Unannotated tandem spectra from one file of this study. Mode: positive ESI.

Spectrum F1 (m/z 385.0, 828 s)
142.9  100.0; 199.0  91.4; 115.0  69.2; 171.0  50.3; 97.0  13.8; 171.0  13.6; 215.0  9.7; 231.0  5.8; 129.0  5.0
